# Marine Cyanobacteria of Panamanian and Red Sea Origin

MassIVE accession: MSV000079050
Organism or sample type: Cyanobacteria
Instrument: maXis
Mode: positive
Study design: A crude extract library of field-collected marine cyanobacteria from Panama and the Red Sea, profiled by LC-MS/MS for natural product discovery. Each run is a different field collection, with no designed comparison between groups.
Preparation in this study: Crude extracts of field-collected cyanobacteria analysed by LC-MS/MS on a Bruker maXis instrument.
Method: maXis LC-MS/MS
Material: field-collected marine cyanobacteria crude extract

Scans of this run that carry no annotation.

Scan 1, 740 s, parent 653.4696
111.0838	6
154.0507	6
181.1578	100
182.1611	28
229.1921	6
297.2045	32
298.2098	12
543.2673	6
594.4324	32
595.4318	10
650.4626	8
651.4423	7
651.4611	7
653.4692	11

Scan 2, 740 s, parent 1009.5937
291.2210	7
492.4737	7
505.2086	8
507.3119	14
551.3411	8
552.3500	8
595.3704	11
596.3862	9
734.4512	7
989.6120	9
990.6153	8
1007.6095	7
1007.6862	11
1009.5945	100

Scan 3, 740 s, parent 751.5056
199.0044	8
230.8208	8
243.0871	9
253.0752	10
399.3626	11
459.3171	10
605.4221	8
607.4519	7
747.4974	20
748.5086	9
748.5533	16
749.5032	30
749.5615	16
751.5096	100

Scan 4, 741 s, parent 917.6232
144.0994	24
507.3300	37
508.3336	25
525.2521	21
569.2804	23
591.2685	21
637.3011	26
638.3124	28
899.5767	28
914.6041	39
914.6547	47
915.6040	66
915.6826	46
917.6287	100

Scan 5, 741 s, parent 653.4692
160.0823	15
181.1584	100
182.1609	11
230.1053	6
297.2075	33
412.2290	8
430.1288	6
463.3069	6
594.4358	23
595.4419	12
650.6093	6
651.4636	7
651.5229	11
653.4766	16

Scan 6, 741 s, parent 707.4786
162.0714	8
165.9888	7
187.1422	8
236.1291	8
245.2033	7
246.1497	8
279.0842	12
319.1785	8
673.5040	8
703.5229	7
705.4326	8
705.4775	20
705.5325	12
707.4800	100

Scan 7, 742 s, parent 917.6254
351.1093	19
401.2633	20
445.2915	26
463.3033	21
507.3301	35
577.2756	19
591.2477	48
857.6079	24
900.5693	24
914.4649	23
914.5936	35
915.5929	38
915.6745	26
917.6323	100

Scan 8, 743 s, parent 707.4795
182.0784	6
261.0725	6
265.1675	7
279.0863	8
297.0960	6
337.2173	6
482.2713	6
521.3817	7
671.4982	6
672.5142	6
703.5345	9
704.5234	13
705.5165	14
707.4815	100

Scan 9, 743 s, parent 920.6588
90.0341	11
333.0955	14
401.2658	12
463.3052	15
499.2474	12
507.3289	16
525.2662	21
551.3620	11
569.2847	18
578.2809	11
916.6130	15
917.6260	27
918.6353	32
920.6614	100

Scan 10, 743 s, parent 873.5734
146.1231	23
146.9802	32
247.2141	28
323.1564	22
395.2481	29
401.2631	34
445.3005	26
463.2975	25
507.3329	43
569.2913	27
753.5439	23
855.5276	28
871.5756	23
873.5781	100

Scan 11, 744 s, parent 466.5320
199.1027	7
270.3167	4
391.1937	7
392.3919	16
393.3943	14
394.3968	8
448.3811	5
464.3362	18
464.4272	4
464.4777	10
466.5360	100

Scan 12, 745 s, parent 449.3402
149.0220	31
157.0632	17
166.0758	12
187.0751	23
196.0804	12
211.0751	12
213.0909	12
220.0909	12
224.0786	13
225.0915	23
235.1106	17
239.1082	20
253.1223	26
449.3399	100

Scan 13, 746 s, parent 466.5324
100.0736	9
183.0509	6
270.3123	8
271.3069	6
445.3876	5
449.4333	5
451.4566	8
464.3140	5
464.4758	7
466.5318	100

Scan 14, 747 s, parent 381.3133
145.1508	7
157.0967	9
170.1073	10
171.1207	8
173.0963	6
197.1339	10
201.1320	7
215.1406	8
227.1409	8
242.1601	9
338.2949	8
340.3549	26
341.3539	8
381.3149	100

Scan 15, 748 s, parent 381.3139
97.0636	8
121.0635	11
171.1233	9
183.1222	13
197.1312	9
203.1783	6
214.1403	8
215.1337	9
227.1462	8
228.1512	6
229.1611	7
268.1825	11
340.3547	17
381.3156	100

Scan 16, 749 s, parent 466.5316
100.0755	15
101.0760	8
215.9484	7
242.2858	15
270.3115	8
270.3383	7
449.4822	5
463.2973	5
464.3224	5
464.4594	6
466.5341	100

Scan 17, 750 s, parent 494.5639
109.0983	5
173.0918	8
202.8753	7
204.0399	5
261.2246	8
298.3361	8
395.3483	8
461.4592	9
478.4561	10
479.4814	8
480.4846	9
491.3698	9
492.5619	8
494.5657	100

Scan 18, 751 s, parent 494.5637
270.2506	6
270.3158	4
281.1661	4
299.3686	4
309.8082	5
349.1913	4
453.3463	5
461.4708	11
479.4667	6
489.8081	4
491.3920	6
492.3698	4
492.5485	4
494.5667	100

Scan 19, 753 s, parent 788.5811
203.1644	6
247.0945	8
275.0977	6
277.1559	5
305.1533	7
419.2775	7
437.2017	5
498.4062	5
613.5615	5
616.3875	6
785.5726	8
785.6232	10
786.5836	5
788.5845	100

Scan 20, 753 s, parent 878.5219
146.9803	9
401.2634	32
463.3011	30
464.3016	11
481.2203	12
508.3346	9
525.2587	8
526.2613	9
614.3302	9
841.6323	18
875.6623	9
876.6004	12
876.7171	9
878.5217	100

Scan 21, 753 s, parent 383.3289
97.0675	13
109.0733	6
121.0694	7
177.1767	7
271.2046	5
365.3074	7
380.4017	5
381.2086	5
381.3122	9
383.3295	100

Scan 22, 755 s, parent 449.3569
141.1640	5
149.0227	9
289.1770	5
406.2164	7
447.2280	10
447.3086	6
447.3776	5
449.3585	100

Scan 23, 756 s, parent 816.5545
259.0956	39
277.1115	24
305.1046	22
323.1125	61
362.1588	23
591.5021	31
647.3948	24
756.5404	20
757.5363	19
759.4996	19
760.5129	23
813.5612	24
814.5577	28
816.5621	100

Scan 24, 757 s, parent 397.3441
97.0661	6
109.0649	17
113.1351	7
121.1019	14
145.0956	5
149.1305	7
296.2438	5
313.2578	9
319.1900	5
377.1794	8
378.1939	5
395.1631	8
395.3278	6
397.3473	100

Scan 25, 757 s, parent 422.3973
111.0457	11
149.1318	7
203.1846	7
307.2651	6
308.1932	8
335.2889	4
341.2692	7
394.3966	5
420.2634	5
422.4003	100

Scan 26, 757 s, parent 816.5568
241.0836	18
259.0969	18
263.0961	20
277.1069	18
287.0885	32
293.1700	36
305.1034	38
323.1116	66
324.1222	18
759.5013	23
813.5749	40
814.5474	36
814.6447	19
816.5602	100

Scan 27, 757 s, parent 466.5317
156.1415	8
230.1551	6
242.2791	8
270.3152	15
285.3014	11
404.0233	8
422.3908	12
451.3528	8
461.8540	6
464.4015	10
464.4445	10
466.5358	100

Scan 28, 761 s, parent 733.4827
207.1009	5
235.0942	4
279.0861	20
297.0977	6
354.1604	4
561.3384	7
562.3456	4
619.4052	4
621.3627	8
673.4662	10
674.4651	7
730.5260	8
731.5250	8
733.4859	100

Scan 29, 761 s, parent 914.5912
332.1907	14
351.1045	12
372.1843	17
400.1751	12
418.1790	17
591.2560	20
745.4597	11
854.5611	13
855.5942	15
857.5964	14
911.6597	14
912.6359	11
912.6839	11
914.5948	100

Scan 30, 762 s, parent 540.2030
116.0530	39
117.0539	5
123.0864	8
172.1141	14
173.1195	8
265.2749	6
271.2227	7
282.2797	5
283.2722	5
498.2297	10
537.5977	6
538.4927	7
538.5991	10
540.2061	100

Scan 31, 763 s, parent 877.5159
146.9844	10
401.2670	21
419.2841	8
463.3067	34
464.3066	11
507.3281	10
525.2543	7
535.2471	8
553.3830	8
595.2534	8
873.5596	17
874.5535	9
875.5956	10
877.5206	100

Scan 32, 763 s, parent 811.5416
123.0820	8
287.1824	8
311.3073	8
313.1799	9
507.3295	9
508.3472	10
535.2917	9
587.2930	21
588.2941	12
699.4272	22
808.6086	20
809.5302	12
809.6117	13
811.5440	100

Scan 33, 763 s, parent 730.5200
207.0993	24
235.0941	19
251.0931	19
261.0755	26
279.0840	57
280.0891	20
297.0994	38
449.2171	19
561.3390	27
618.3975	34
621.3566	38
673.4653	46
728.5070	31
730.5237	100

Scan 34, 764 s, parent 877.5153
401.2602	19
419.2709	15
445.2836	12
525.2624	10
535.2687	11
553.3945	10
594.2698	10
595.2554	16
873.5511	13
874.5552	31
875.4540	10
875.5591	12
875.6193	14
877.5152	100

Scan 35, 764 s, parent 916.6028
247.2049	9
351.1040	11
372.1755	9
379.1950	11
419.1805	15
445.2983	11
507.3274	17
591.2519	16
854.5842	15
855.6049	10
856.5883	15
913.6509	14
914.5928	78
916.6136	100

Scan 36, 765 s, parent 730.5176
205.0849	22
207.1024	24
233.0788	42
251.0919	36
261.0731	36
279.0864	68
280.0868	21
353.1597	20
618.4097	20
621.3569	24
673.4565	48
727.5040	19
728.5093	29
730.5237	100

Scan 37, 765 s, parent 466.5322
242.2793	6
270.3174	5
272.3123	6
368.3840	10
369.3905	5
464.4585	7
466.5327	100

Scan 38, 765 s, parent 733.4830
177.0941	6
233.0790	19
239.0900	6
251.0909	10
261.0752	18
279.0851	34
297.0955	13
449.2094	6
561.3309	9
618.3918	6
673.4701	18
730.5180	14
731.5179	17
733.4827	100

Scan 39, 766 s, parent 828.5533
260.1689	15
306.1693	12
316.1542	13
334.1608	28
374.1553	34
656.4178	21
712.4755	14
716.4368	14
768.5414	14
770.5429	28
771.5503	15
825.6005	12
826.6038	20
828.5535	100

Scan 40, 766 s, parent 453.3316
187.0347	39
188.0348	7
205.0434	5
308.2267	9
451.2656	5
451.3416	12
453.3310	100

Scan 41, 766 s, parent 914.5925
247.0968	21
314.1770	24
321.1302	18
332.1839	28
333.0960	22
351.1078	23
360.1824	21
418.1762	22
591.2624	25
593.2612	20
854.5746	48
856.5846	34
911.6318	32
914.5919	100

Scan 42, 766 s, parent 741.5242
233.1316	6
311.3140	7
335.2616	6
459.1709	8
460.1803	11
655.4880	18
656.5017	15
667.9789	6
709.5547	7
737.5862	6
738.6222	7
739.5678	7
739.6280	7
741.5234	100

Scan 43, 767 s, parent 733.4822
233.0806	18
234.0893	9
239.0884	17
251.0881	14
261.0763	12
279.0855	36
280.0899	11
297.0955	13
368.3864	11
561.3413	11
673.4572	9
730.5196	22
731.5239	10
733.4849	100

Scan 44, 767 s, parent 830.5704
277.1076	19
295.1190	24
330.1612	10
334.1635	20
374.1577	15
401.2583	9
419.2814	10
656.4154	11
716.4229	9
718.4395	9
768.5434	19
769.5513	9
828.5604	76
830.5738	100

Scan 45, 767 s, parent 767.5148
130.1597	5
397.1168	5
401.2569	10
463.3020	23
464.3108	7
543.2689	44
544.2734	17
655.3916	21
656.4034	11
763.5200	5
763.5306	7
763.5792	6
764.5107	5
767.5193	100

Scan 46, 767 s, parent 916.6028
293.1724	11
314.1764	11
321.1322	11
333.0948	17
342.1608	11
360.1782	13
378.1844	12
591.2586	13
856.5856	11
857.6475	11
858.6253	19
913.6371	21
914.5967	57
916.6086	100

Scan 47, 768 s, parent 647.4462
149.0577	6
190.1198	6
193.0501	6
211.0603	13
229.0753	5
245.1202	4
286.1444	8
405.2050	4
423.1999	11
535.3230	26
536.3266	6
645.4319	4
645.4915	4
647.4496	100

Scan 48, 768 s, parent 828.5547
146.1184	8
260.1763	9
288.1603	11
295.1200	10
334.1669	16
658.4235	10
710.5430	8
719.4509	9
768.5341	10
769.5425	14
771.5512	8
825.5942	8
826.5958	10
828.5604	100

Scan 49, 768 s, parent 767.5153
146.1182	20
402.2664	7
463.3024	19
464.3060	11
543.2670	28
655.3958	26
656.4036	8
657.4076	7
763.5193	7
763.5638	7
764.5201	7
764.6348	8
765.5360	12
767.5199	100

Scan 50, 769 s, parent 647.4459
147.1128	1
193.0521	2
229.0670	2
405.1897	3
423.1978	8
424.2017	2
480.2538	1
535.3234	16
536.3282	6
537.3293	4
591.3887	3
592.3925	2
645.4816	2
647.4482	100

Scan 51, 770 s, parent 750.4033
122.0975	3
251.0972	3
653.3159	2
693.3439	5
695.3513	3
696.3386	3
709.3787	100
710.3829	79
711.3791	66
711.5115	2
712.3815	34
713.3899	4
747.5107	6
748.5291	3

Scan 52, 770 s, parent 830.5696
277.1059	7
295.1157	15
300.1629	8
317.1558	10
332.1519	6
334.1626	21
346.1729	8
374.1577	8
658.4240	11
769.5317	6
770.5541	27
771.5605	8
828.5571	64
830.5745	100

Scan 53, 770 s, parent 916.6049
293.1740	11
294.1709	11
311.1092	16
323.1635	11
351.1091	22
378.1938	13
445.2899	12
591.2596	20
637.3082	14
638.3215	13
856.5994	15
913.5154	12
914.6271	15
916.6102	100

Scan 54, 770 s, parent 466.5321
242.2812	8
270.3212	9
298.3510	5
368.3957	5
394.4085	5
450.4685	5
464.2244	5
464.4757	6
466.5348	100

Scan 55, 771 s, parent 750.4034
251.0905	4
653.3128	2
687.4786	2
693.3486	4
695.3488	2
709.3812	100
710.3823	47
711.3799	42
712.3820	20
713.3835	4
747.5042	7
748.5076	5

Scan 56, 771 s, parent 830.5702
270.1510	7
295.1175	16
306.1664	9
334.1651	19
352.1826	8
374.1642	8
599.4165	7
658.4204	12
719.4819	9
768.5423	8
770.5570	13
771.5513	9
828.5563	34
830.5742	100

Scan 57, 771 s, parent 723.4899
211.0868	6
357.2320	6
419.2759	19
420.2753	6
441.3449	6
499.2430	61
500.2487	16
501.2463	10
611.3671	28
612.3683	17
666.5355	6
720.4761	5
721.4710	12
723.4935	100

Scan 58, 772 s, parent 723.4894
251.0914	12
405.2106	4
419.2788	20
420.2841	8
499.2427	67
500.2496	15
501.2487	6
611.3683	30
612.3709	17
613.3688	8
666.5344	9
720.4773	6
721.4736	7
723.4907	100

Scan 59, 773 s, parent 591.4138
311.1075	5
323.1810	4
325.1835	5
335.1114	4
337.1075	4
383.1144	4
485.3403	5
573.4821	4
588.2950	17
588.4479	4
589.2937	19
589.3983	8
589.4818	8
591.4180	100

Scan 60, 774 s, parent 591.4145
195.1266	2
233.0138	2
311.1089	3
311.1478	2
312.1106	3
325.1743	2
411.2179	2
499.3538	3
588.2913	8
588.4598	2
589.2981	9
589.4019	9
589.4796	4
591.4156	100
